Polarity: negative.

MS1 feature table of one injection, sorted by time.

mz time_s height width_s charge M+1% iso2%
637.141 848 7.1e0 6 - - -
492.106 849 7.1e0 5 - - -
328.759 849 1.5e1 7 - - -
176.835 849 1.3e1 3 - - -
485.280 850 5.2e1 9 - - -
114.932 850 1.5e1 5 - - -
312.733 850 1.2e1 5 - - -
127.869 850 9.1e0 6 - - -
199.847 851 2.0e1 9 - - -
178.860 851 1.5e1 6 - - -
486.284 851 1.2e1 4 - - -
406.274 852 1.9e1 9 - - -
200.854 852 1.5e1 14 - - -
451.317 852 1.2e1 5 - - -
125.871 852 7.3e0 5 - - -
125.928 852 1.0e1 3 - - -
174.827 853 4.6e1 8 - - -
140.863 853 1.1e1 8 - - -
137.007 853 2.0e1 7 - - -
159.865 853 1.6e1 3 - - -
128.926 853 8.5e0 9 - - -
887.684 854 1.0e1 7 - - -
162.841 854 1.7e1 4 - - -
314.731 855 1.4e1 5 - - -
326.750 855 1.3e1 12 - - -
713.176 855 1.0e1 3 - - -
112.982 855 1.7e1 4 - - -
135.893 855 8.1e0 5 - - -
751.564 855 7.1e0 5 - - -
136.879 856 3.5e1 5 - - -
160.840 856 1.7e1 10 - - -
161.862 856 1.7e1 9 - - -
199.797 856 1.1e1 3 - - -
118.927 856 1.0e1 13 - - -
234.817 856 8.1e0 5 - - -
325.179 856 2.8e1 4 - - -
125.927 856 1.4e1 4 - - -
263.160 857 3.0e1 11 - - -
138.870 857 1.8e1 10 - - -
888.702 857 6.4e0 5 - - -
173.866 857 6.1e0 4 - - -
137.003 858 1.6e1 4 - - -
114.931 858 1.3e1 3 - - -
206.831 858 7.8e0 4 - - -
326.180 858 5.1e0 7 - - -
174.828 859 4.8e1 8 - - -
182.861 859 1.7e1 4 - - -
136.893 859 1.8e1 5 - - -
171.830 859 7.3e0 4 - - -
318.731 860 1.3e1 3 - - -
216.851 860 1.2e1 5 - - -
901.684 860 1.1e1 4 - - -
485.278 861 4.3e1 6 - - -
606.262 861 2.2e1 3 - - -
113.924 861 1.1e1 8 - - -
200.853 862 1.8e1 2 - - -
112.987 862 9.3e0 5 - - -
178.861 862 2.0e1 5 - - -
101.930 863 1.5e1 10 - - -
210.824 864 1.0e1 2 - - -
169.892 864 9.7e0 6 - - -
134.890 864 5.3e1 7 - - -
125.874 864 5.1e0 4 - - -
486.287 865 1.8e1 4 - - -
324.741 865 1.1e1 5 - - -
495.115 865 4.1e0 2 - - -
174.829 866 5.7e1 11 - - -
136.893 866 2.1e1 6 - - -
199.854 866 2.1e1 5 - - -
606.266 866 1.9e1 5 - - -
127.869 866 6.1e0 6 - - -
159.873 867 1.3e1 3 - - -
195.807 867 1.5e1 5 - - -
118.899 867 1.1e1 8 - - -
194.827 867 5.1e0 5 - - -
136.870 868 2.3e1 5 - - -
406.256 868 1.9e1 4 - - -
182.861 868 1.5e1 4 - - -
199.803 868 1.1e1 4 - - -
326.770 868 8.1e0 5 - - -
482.321 868 7.1e0 5 - - -
197.806 868 2.8e1 6 - - -
210.816 868 9.1e0 4 - - -
182.856 869 1.5e1 5 - - -
101.933 869 1.4e1 6 - - -
180.862 869 1.9e1 10 - - -
339.192 869 8.1e0 5 - - -
667.526 869 8.1e0 3 - - -
741.503 869 5.1e0 3 - - -
163.861 870 1.3e1 10 - - -
701.507 870 7.1e0 5 - - -
325.184 870 3.4e1 3 - - -
199.797 870 1.1e1 5 - - -
218.821 870 9.1e0 3 - - -
125.925 871 1.9e1 7 - - -
713.172 871 9.1e0 5 - - -
406.273 871 1.9e1 4 - - -
138.869 871 1.8e1 5 - - -
183.007 871 6.5e0 6 - - -
698.499 872 9.1e0 4 - - -
112.984 872 1.5e1 8 - - -
902.684 872 1.3e1 6 - - -
264.165 872 1.0e1 3 - - -
160.840 873 1.7e1 6 - - -
486.277 873 1.6e1 5 - - -
328.746 873 6.1e0 7 - - -
101.929 873 1.5e1 4 - - -
114.934 873 9.1e0 4 - - -
903.691 874 9.2e0 3 - - -
113.920 874 8.8e0 5 - - -
113.927 875 1.6e1 3 - - -
321.212 875 1.0e1 6 - - -
443.295 876 5.3e0 5 - - -
327.121 876 1.0e1 4 - - -
182.857 877 1.2e1 5 - - -
299.259 877 1.0e1 7 - - -
159.865 877 1.2e1 5 - - -
118.898 877 1.1e1 4 - - -
712.498 877 8.1e0 3 - - -
159.873 878 1.1e1 5 - - -
409.251 878 1.9e1 4 - - -
902.710 878 1.1e1 4 - - -
163.867 878 1.0e1 7 - - -
201.852 879 8.8e0 5 - - -
208.821 879 2.0e1 6 - - -
195.810 879 1.4e1 4 - - -
171.828 879 6.1e0 3 - - -
299.251 880 1.1e1 4 - - -
176.828 880 1.1e1 4 - - -
485.287 881 4.4e1 6 - - -
199.846 881 2.6e1 5 - - -
314.723 881 1.4e1 4 - - -
199.802 881 9.6e0 5 - - -
572.422 881 8.1e0 4 - - -
451.336 881 2.4e1 6 - - -
901.693 881 1.5e1 6 - - -
113.925 881 1.3e1 5 - - -
486.261 881 1.2e1 4 - - -
325.181 882 3.0e1 11 - - -
144.917 882 1.5e1 11 - - -
160.844 882 1.3e1 4 - - -
128.928 882 6.1e0 4 - - -
138.870 882 1.6e1 5 - - -
697.479 883 1.6e1 4 - - -
467.326 883 1.4e1 7 - - -
112.978 883 1.2e1 5 - - -
572.409 883 1.0e1 7 - - -
409.247 883 1.7e1 5 - - -
114.935 883 1.3e1 3 - - -
699.490 884 1.4e1 4 - - -
915.676 884 8.1e0 6 - - -
421.230 884 1.1e1 3 - - -
197.806 885 2.1e1 3 - - -
184.865 885 1.2e1 4 - - -
117.925 885 3.4e1 15 - - -
234.816 885 1.5e1 4 - - -
102.934 886 2.0e1 7 - - -
711.499 886 1.9e1 3 - - -
421.221 886 1.4e1 5 - - -
210.819 886 1.3e1 2 - - -
318.716 886 8.1e0 4 - - -
114.941 887 1.8e1 4 - - -
161.862 887 1.2e1 4 - - -
182.860 887 9.4e0 4 - - -
199.849 887 3.1e1 3 - - -
325.185 887 2.4e1 7 - - -
451.317 888 2.1e1 6 - - -
486.278 888 1.7e1 4 - - -
572.420 888 1.1e1 6 - - -
324.750 889 7.1e0 3 - - -
449.318 889 6.9e0 6 - - -
136.886 890 3.8e1 9 - - -
699.510 890 1.2e1 6 - - -
176.861 890 7.5e0 4 - - -
326.754 891 1.0e1 6 - - -
118.933 891 9.1e0 5 - - -
485.276 892 4.4e1 5 - - -
321.211 892 1.5e1 3 - - -
127.872 892 1.0e1 4 - - -
192.831 892 9.6e0 4 - - -
180.860 892 1.6e1 5 - - -
437.344 893 1.8e1 4 - - -
182.857 893 9.1e0 4 - - -
180.856 893 1.4e1 4 - - -
264.164 893 1.3e1 5 - - -
174.829 894 4.7e1 19 - - -
200.853 894 2.6e1 9 - - -
457.312 895 1.6e1 3 - - -
486.289 895 1.3e1 4 - - -
174.825 895 3.6e1 8 - - -
492.100 895 2.1e1 6 - - -
161.863 895 1.5e1 4 - - -
195.808 896 2.2e1 2 - - -
112.984 896 1.6e1 5 - - -
406.267 896 2.3e1 7 - - -
901.667 897 2.9e1 4 - - -
887.686 897 2.4e1 4 - - -
160.841 897 2.1e1 11 - - -
135.897 897 7.1e0 4 - - -
118.902 898 1.7e1 3 - - -
